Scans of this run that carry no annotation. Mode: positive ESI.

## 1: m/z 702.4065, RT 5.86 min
[
productMz=333.180 | I=100
productMz=334.183 | I=25
productMz=287.175 | I=14
productMz=474.258 | I=11
productMz=446.265 | I=6
productMz=587.343 | I=5
productMz=116.071 | I=4
productMz=229.155 | I=4
productMz=315.171 | I=4
productMz=361.175 | I=4
productMz=475.263 | I=3
productMz=199.181 | I=3
productMz=402.238 | I=3
productMz=335.188 | I=3
productMz=297.158 | I=3
productMz=158.118 | I=3
productMz=243.151 | I=3
productMz=215.139 | I=3
]

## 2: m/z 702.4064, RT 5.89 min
[
productMz=333.180 | I=100
productMz=334.184 | I=18
productMz=474.263 | I=12
productMz=229.154 | I=11
productMz=287.176 | I=10
productMz=446.265 | I=7
productMz=243.149 | I=7
productMz=335.215 | I=7
productMz=428.258 | I=6
productMz=295.223 | I=5
productMz=475.263 | I=5
productMz=315.170 | I=5
productMz=343.161 | I=5
productMz=587.337 | I=5
productMz=215.136 | I=5
productMz=158.116 | I=5
productMz=447.272 | I=4
productMz=116.071 | I=4
]

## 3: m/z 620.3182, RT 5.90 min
[
productMz=540.006 | I=100
productMz=230.042 | I=59
productMz=477.988 | I=47
productMz=558.017 | I=40
productMz=620.319 | I=27
productMz=475.991 | I=22
productMz=393.970 | I=21
productMz=413.977 | I=21
productMz=455.987 | I=21
productMz=331.953 | I=18
productMz=413.263 | I=15
productMz=289.942 | I=15
productMz=415.972 | I=13
productMz=541.007 | I=13
productMz=351.960 | I=11
productMz=290.925 | I=8
productMz=373.964 | I=8
productMz=353.954 | I=8
]

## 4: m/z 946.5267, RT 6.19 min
[
productMz=462.237 | I=100
productMz=263.138 | I=95
productMz=287.175 | I=85
productMz=315.170 | I=84
productMz=412.222 | I=70
productMz=569.332 | I=69
productMz=831.463 | I=66
productMz=428.252 | I=63
productMz=577.300 | I=60
productMz=229.155 | I=55
productMz=716.402 | I=54
productMz=116.070 | I=54
productMz=541.334 | I=50
productMz=603.315 | I=35
productMz=438.239 | I=33
productMz=497.314 | I=33
productMz=604.319 | I=31
productMz=542.336 | I=30
]

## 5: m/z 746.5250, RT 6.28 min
[
productMz=353.264 | I=100
productMz=131.070 | I=73
productMz=103.075 | I=55
productMz=437.196 | I=52
productMz=357.207 | I=38
productMz=357.278 | I=38
productMz=354.277 | I=31
productMz=679.463 | I=29
productMz=335.215 | I=27
productMz=189.113 | I=27
productMz=190.109 | I=23
productMz=139.071 | I=23
productMz=358.285 | I=22
productMz=317.212 | I=22
productMz=277.211 | I=21
productMz=743.451 | I=21
productMz=149.133 | I=20
productMz=373.271 | I=20
]

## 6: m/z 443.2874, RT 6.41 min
[
productMz=443.287 | I=100
productMz=109.101 | I=38
productMz=425.279 | I=33
productMz=235.104 | I=29
productMz=131.090 | I=27
productMz=151.073 | I=25
productMz=149.098 | I=24
productMz=149.132 | I=24
productMz=345.189 | I=24
productMz=145.102 | I=23
productMz=183.115 | I=23
productMz=133.102 | I=23
productMz=370.183 | I=20
productMz=213.126 | I=20
productMz=311.189 | I=20
productMz=203.145 | I=18
productMz=110.121 | I=17
productMz=187.147 | I=17
]

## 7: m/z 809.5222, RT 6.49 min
[
productMz=809.522 | I=100
productMz=737.498 | I=7
productMz=335.221 | I=4
productMz=351.249 | I=3
productMz=336.220 | I=2
productMz=738.508 | I=2
productMz=481.197 | I=2
productMz=739.505 | I=1
productMz=496.349 | I=1
productMz=483.244 | I=1
productMz=481.311 | I=1
productMz=483.303 | I=1
productMz=334.207 | I=1
productMz=131.069 | I=1
productMz=173.132 | I=1
productMz=352.251 | I=1
productMz=542.490 | I=1
productMz=344.209 | I=1
]

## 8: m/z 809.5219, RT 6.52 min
[
productMz=809.520 | I=100
productMz=737.498 | I=9
productMz=738.501 | I=4
productMz=351.247 | I=2
productMz=335.215 | I=2
productMz=462.216 | I=2
productMz=483.303 | I=1
productMz=215.180 | I=1
productMz=480.305 | I=1
productMz=559.405 | I=1
productMz=737.218 | I=1
productMz=403.195 | I=1
productMz=194.128 | I=1
productMz=489.242 | I=1
productMz=405.188 | I=1
productMz=700.839 | I=1
productMz=246.830 | I=1
productMz=593.398 | I=1
]

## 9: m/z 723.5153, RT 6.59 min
[
productMz=427.281 | I=100
productMz=319.224 | I=52
productMz=428.283 | I=25
productMz=301.215 | I=11
productMz=320.227 | I=8
productMz=429.286 | I=8
productMz=425.264 | I=6
productMz=317.207 | I=5
productMz=293.210 | I=4
productMz=302.216 | I=4
productMz=635.415 | I=4
productMz=318.209 | I=4
productMz=635.912 | I=3
productMz=636.916 | I=3
productMz=455.317 | I=3
productMz=721.427 | I=3
productMz=335.212 | I=3
productMz=173.133 | I=2
]

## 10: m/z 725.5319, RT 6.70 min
[
productMz=427.282 | I=100
productMz=428.285 | I=24
productMz=425.266 | I=18
productMz=426.269 | I=6
productMz=429.288 | I=4
productMz=321.240 | I=2
]

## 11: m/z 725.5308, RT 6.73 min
[
productMz=427.281 | I=100
productMz=428.284 | I=47
productMz=317.208 | I=20
productMz=425.266 | I=17
productMz=318.211 | I=13
productMz=429.287 | I=11
productMz=426.269 | I=6
productMz=445.291 | I=3
productMz=319.215 | I=2
productMz=455.262 | I=2
productMz=430.300 | I=2
productMz=425.314 | I=2
]

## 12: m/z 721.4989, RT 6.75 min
[
productMz=425.266 | I=100
productMz=317.208 | I=87
productMz=427.281 | I=50
productMz=426.269 | I=25
productMz=318.211 | I=24
productMz=428.284 | I=13
productMz=319.216 | I=3
productMz=429.287 | I=2
]

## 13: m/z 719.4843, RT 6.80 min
[
productMz=317.208 | I=100
productMz=427.281 | I=85
productMz=425.265 | I=66
productMz=428.286 | I=21
productMz=426.269 | I=15
productMz=318.212 | I=15
productMz=421.232 | I=5
productMz=422.235 | I=4
productMz=405.301 | I=2
]

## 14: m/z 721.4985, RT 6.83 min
[
productMz=317.208 | I=100
productMz=427.282 | I=89
productMz=425.266 | I=41
productMz=318.212 | I=27
productMz=428.286 | I=22
productMz=426.268 | I=15
productMz=429.290 | I=5
productMz=431.330 | I=4
productMz=319.213 | I=4
productMz=279.230 | I=3
productMz=445.293 | I=3
productMz=321.244 | I=2
productMz=227.177 | I=2
productMz=282.752 | I=2
]

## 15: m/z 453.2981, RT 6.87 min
[
productMz=453.296 | I=100
productMz=337.204 | I=18
productMz=317.240 | I=17
productMz=79.054 | I=13
productMz=180.076 | I=13
productMz=199.148 | I=13
productMz=165.089 | I=12
productMz=201.165 | I=11
productMz=150.098 | I=11
productMz=161.130 | I=10
productMz=95.083 | I=9
productMz=221.150 | I=9
productMz=321.246 | I=9
productMz=341.200 | I=9
productMz=177.164 | I=9
productMz=355.214 | I=9
productMz=85.066 | I=8
productMz=313.166 | I=8
]

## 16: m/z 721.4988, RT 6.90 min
[
productMz=317.208 | I=100
productMz=427.280 | I=100
productMz=425.267 | I=33
productMz=428.284 | I=27
productMz=318.210 | I=25
productMz=426.269 | I=17
productMz=319.214 | I=8
productMz=429.289 | I=7
productMz=441.224 | I=6
productMz=355.263 | I=5
productMz=307.225 | I=5
productMz=445.293 | I=4
productMz=267.160 | I=4
productMz=277.214 | I=4
productMz=427.208 | I=3
productMz=411.230 | I=3
productMz=423.260 | I=3
productMz=321.244 | I=3
]

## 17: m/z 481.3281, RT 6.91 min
[
productMz=481.327 | I=100
productMz=184.072 | I=23
productMz=149.100 | I=19
productMz=165.090 | I=15
productMz=308.295 | I=15
productMz=109.099 | I=14
productMz=166.092 | I=13
productMz=397.265 | I=12
productMz=104.104 | I=11
productMz=135.114 | I=10
productMz=183.114 | I=10
productMz=479.306 | I=10
productMz=171.114 | I=9
productMz=310.310 | I=8
productMz=187.036 | I=8
productMz=433.261 | I=8
productMz=439.194 | I=8
productMz=464.309 | I=8
]

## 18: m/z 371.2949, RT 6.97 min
[
productMz=133.101 | I=100
productMz=371.290 | I=86
productMz=147.117 | I=67
productMz=109.101 | I=66
productMz=161.133 | I=64
productMz=149.132 | I=64
productMz=135.117 | I=63
productMz=121.101 | I=62
productMz=107.085 | I=58
productMz=105.069 | I=53
productMz=215.180 | I=50
productMz=159.117 | I=50
productMz=261.184 | I=49
productMz=95.085 | I=48
productMz=119.085 | I=46
productMz=201.164 | I=45
productMz=187.148 | I=45
productMz=189.164 | I=44
]

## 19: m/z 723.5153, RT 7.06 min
[
productMz=427.281 | I=100
productMz=319.223 | I=59
productMz=428.282 | I=24
productMz=429.294 | I=16
productMz=317.208 | I=14
productMz=320.226 | I=8
productMz=430.302 | I=5
productMz=371.290 | I=5
productMz=431.310 | I=4
productMz=425.269 | I=3
productMz=318.211 | I=3
productMz=89.060 | I=3
productMz=721.462 | I=3
productMz=355.262 | I=3
productMz=135.116 | I=3
productMz=297.238 | I=3
productMz=447.308 | I=2
productMz=279.231 | I=2
]

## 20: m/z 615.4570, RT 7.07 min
[
productMz=319.224 | I=100
productMz=320.227 | I=19
productMz=317.210 | I=17
productMz=321.231 | I=7
productMz=613.878 | I=6
productMz=318.213 | I=4
productMz=147.116 | I=4
productMz=319.295 | I=3
productMz=430.307 | I=3
productMz=319.162 | I=3
productMz=321.084 | I=3
productMz=413.266 | I=3
productMz=613.391 | I=3
productMz=315.174 | I=3
productMz=137.097 | I=3
productMz=136.125 | I=3
productMz=127.041 | I=3
productMz=340.697 | I=3
]

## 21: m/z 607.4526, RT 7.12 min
[
productMz=311.218 | I=100
productMz=607.454 | I=39
productMz=319.224 | I=30
productMz=312.222 | I=14
productMz=327.226 | I=11
productMz=131.071 | I=9
productMz=605.361 | I=9
productMz=320.229 | I=9
productMz=327.194 | I=8
productMz=319.267 | I=8
productMz=149.097 | I=8
productMz=117.093 | I=7
productMz=340.286 | I=7
productMz=301.143 | I=6
productMz=605.512 | I=6
productMz=329.214 | I=6
productMz=241.030 | I=6
productMz=203.112 | I=5
]

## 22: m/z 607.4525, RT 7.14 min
[
productMz=311.218 | I=100
productMz=319.227 | I=37
productMz=131.071 | I=24
productMz=607.449 | I=24
productMz=301.142 | I=17
productMz=320.225 | I=17
productMz=369.164 | I=12
productMz=416.267 | I=12
productMz=95.091 | I=12
productMz=312.222 | I=11
productMz=605.412 | I=11
productMz=331.222 | I=11
productMz=149.101 | I=10
productMz=132.076 | I=10
productMz=605.426 | I=10
productMz=286.125 | I=9
productMz=106.872 | I=9
productMz=242.090 | I=9
]

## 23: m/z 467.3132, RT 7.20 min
[
productMz=467.312 | I=100
productMz=317.246 | I=11
productMz=429.296 | I=6
productMz=371.300 | I=5
productMz=261.181 | I=5
productMz=318.247 | I=5
productMz=149.094 | I=5
productMz=465.296 | I=4
productMz=323.255 | I=4
productMz=105.067 | I=4
productMz=165.090 | I=4
productMz=464.313 | I=4
productMz=362.233 | I=4
productMz=97.063 | I=4
productMz=213.074 | I=3
productMz=179.094 | I=3
productMz=408.222 | I=3
productMz=181.117 | I=3
]

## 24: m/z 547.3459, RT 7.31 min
[
productMz=547.346 | I=100
productMz=518.842 | I=15
productMz=317.155 | I=10
productMz=92.060 | I=10
productMz=97.065 | I=9
productMz=266.107 | I=9
productMz=104.046 | I=9
productMz=103.044 | I=9
productMz=218.045 | I=9
productMz=345.239 | I=9
productMz=180.096 | I=8
productMz=477.968 | I=8
productMz=518.340 | I=8
productMz=343.123 | I=8
productMz=452.225 | I=8
productMz=545.373 | I=8
productMz=150.137 | I=8
productMz=163.073 | I=8
]

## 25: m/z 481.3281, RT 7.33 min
[
productMz=481.328 | I=100
productMz=165.090 | I=21
productMz=247.205 | I=9
productMz=463.311 | I=9
productMz=119.086 | I=8
productMz=187.155 | I=7
productMz=345.226 | I=7
productMz=166.092 | I=7
productMz=173.130 | I=7
productMz=201.160 | I=6
productMz=108.088 | I=6
productMz=343.223 | I=5
productMz=111.087 | I=5
productMz=284.047 | I=5
productMz=423.352 | I=5
productMz=195.001 | I=5
productMz=95.087 | I=5
productMz=171.840 | I=5
]

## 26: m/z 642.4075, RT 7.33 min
[
productMz=642.406 | I=100
productMz=346.271 | I=90
productMz=606.395 | I=64
productMz=321.242 | I=40
productMz=319.223 | I=25
productMz=606.894 | I=24
productMz=193.116 | I=22
productMz=639.396 | I=21
productMz=347.274 | I=19
productMz=607.397 | I=19
productMz=131.069 | I=16
productMz=355.196 | I=16
productMz=339.222 | I=14
productMz=173.128 | I=13
productMz=287.148 | I=13
productMz=357.227 | I=13
productMz=316.192 | I=13
productMz=317.199 | I=12
]

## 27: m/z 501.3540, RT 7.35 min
[
productMz=501.353 | I=100
productMz=499.327 | I=11
productMz=499.374 | I=8
productMz=177.062 | I=6
productMz=233.069 | I=5
productMz=79.068 | I=5
productMz=249.012 | I=4
productMz=122.985 | I=4
productMz=144.071 | I=4
productMz=223.123 | I=4
productMz=184.984 | I=4
productMz=330.147 | I=4
productMz=120.088 | I=4
productMz=309.266 | I=4
productMz=269.152 | I=3
productMz=209.126 | I=3
productMz=99.081 | I=3
productMz=122.032 | I=3
]

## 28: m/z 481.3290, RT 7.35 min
[
productMz=481.327 | I=100
productMz=165.091 | I=22
productMz=123.046 | I=8
productMz=133.099 | I=7
productMz=137.096 | I=6
productMz=149.098 | I=5
productMz=205.122 | I=5
productMz=263.128 | I=5
productMz=189.164 | I=4
productMz=446.284 | I=4
productMz=93.068 | I=4
productMz=479.305 | I=4
productMz=129.069 | I=4
productMz=147.083 | I=3
productMz=84.114 | I=3
productMz=96.092 | I=3
productMz=307.305 | I=3
productMz=121.099 | I=3
]

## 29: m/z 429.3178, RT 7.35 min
[
productMz=429.318 | I=100
productMz=324.326 | I=17
productMz=165.092 | I=15
productMz=371.184 | I=11
productMz=151.075 | I=8
productMz=205.124 | I=7
productMz=181.100 | I=7
productMz=166.097 | I=6
productMz=355.188 | I=6
productMz=311.294 | I=6
productMz=266.217 | I=6
productMz=177.090 | I=6
productMz=263.028 | I=6
productMz=133.087 | I=5
productMz=85.031 | I=5
productMz=138.029 | I=5
productMz=262.168 | I=5
productMz=191.107 | I=5
]

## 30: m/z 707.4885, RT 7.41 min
[
productMz=707.489 | I=100
productMz=705.423 | I=8
productMz=321.244 | I=7
productMz=117.092 | I=7
productMz=243.143 | I=6
productMz=115.078 | I=6
productMz=679.439 | I=6
productMz=344.221 | I=5
productMz=157.125 | I=5
productMz=705.502 | I=5
productMz=371.188 | I=5
productMz=320.943 | I=5
productMz=405.236 | I=4
productMz=355.218 | I=4
productMz=410.321 | I=4
productMz=685.405 | I=4
productMz=248.930 | I=4
productMz=378.225 | I=4
]

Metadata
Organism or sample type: Mus musculus
Instrument: maXis
Study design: Fecal metabolomics of young male mice given human milk oligosaccharides or related oligosaccharides (2FL, 3SL, 6SL, GOS, pooled HMO) in drinking water. Feces were sampled before, during and after treatment to follow the metabolic effect over time.
Material: feces
Treatment: drinking water only (control)
Treatment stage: Post-treatment
Time: day after treatment: d17
Method: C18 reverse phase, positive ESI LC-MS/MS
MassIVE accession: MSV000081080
